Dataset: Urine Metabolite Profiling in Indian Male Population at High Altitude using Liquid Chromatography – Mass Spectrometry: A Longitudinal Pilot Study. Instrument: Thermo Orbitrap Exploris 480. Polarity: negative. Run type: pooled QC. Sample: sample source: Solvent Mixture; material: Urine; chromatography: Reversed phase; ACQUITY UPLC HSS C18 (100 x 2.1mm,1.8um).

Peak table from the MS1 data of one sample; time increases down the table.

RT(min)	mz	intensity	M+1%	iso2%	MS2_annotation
8.09	510.251	2.3e7	36	5	C26H40NO7S-
8.11	267.123	2.0e8	15	-	C14H19O5-
8.13	397.221	9.2e7	24	3	C21H33O7-
8.16	178.050	8.3e7	-	-	C9H8NO3-
8.28	411.201	2.6e7	22	-	C21H31O8-
8.37	197.807	9.9e7	-	-
8.44	199.804	5.0e7	-	-
8.47	160.841	5.7e7	3	1
8.58	449.253	1.9e8	28	4	C25H37O7-
8.58	485.229	3.3e7	31	26
8.68	164.835	2.0e7	-	-
8.76	197.807	1.2e8	-	-
8.80	160.841	6.3e7	-	-
8.96	162.838	6.2e7	-	-
9.23	178.050	8.9e7	11	-	C9H8NO3-
9.25	164.835	1.8e7	-	-
9.38	197.807	1.6e8	-	-
9.38	199.804	8.1e7	-	-
9.40	178.050	9.1e7	10	-	C9H8NO3-
9.62	199.804	8.5e7	-	-
9.88	197.807	2.4e8	2	49
9.88	195.810	1.9e8	-	-
9.88	134.894	2.5e7	-	-
9.88	201.801	2.3e7	3	9
10.12	199.804	8.0e7	-	-
10.32	197.807	2.3e8	2	47
10.32	134.894	2.3e7	-	-
10.56	197.807	1.9e8	2	-
10.87	265.147	4.5e7	-	-
14.09	132.867	6.7e7	-	-
14.09	134.865	4.3e7	-	-
14.09	481.059	2.2e7	26	7
14.11	229.035	8.8e7	22	-
14.11	224.061	3.6e7	24	-
14.11	190.928	2.7e7	3	15
14.11	237.032	2.1e7	19	-
14.11	146.938	2.1e7	4	-
14.14	160.841	6.3e7	4	101
14.14	246.074	2.6e7	23	-
14.14	164.835	2.1e7	2	10
14.25	197.807	1.7e8	2	48
14.25	195.810	1.3e8	-	-
14.27	116.928	2.3e7	-	-
14.68	199.804	3.4e7	-	-
15.02	199.804	3.1e7	-	-
15.16	199.804	3.2e7	-	-
15.23	199.804	2.8e7	-	-
15.36	199.804	2.8e7	-	-
15.54	199.804	3.0e7	-	-
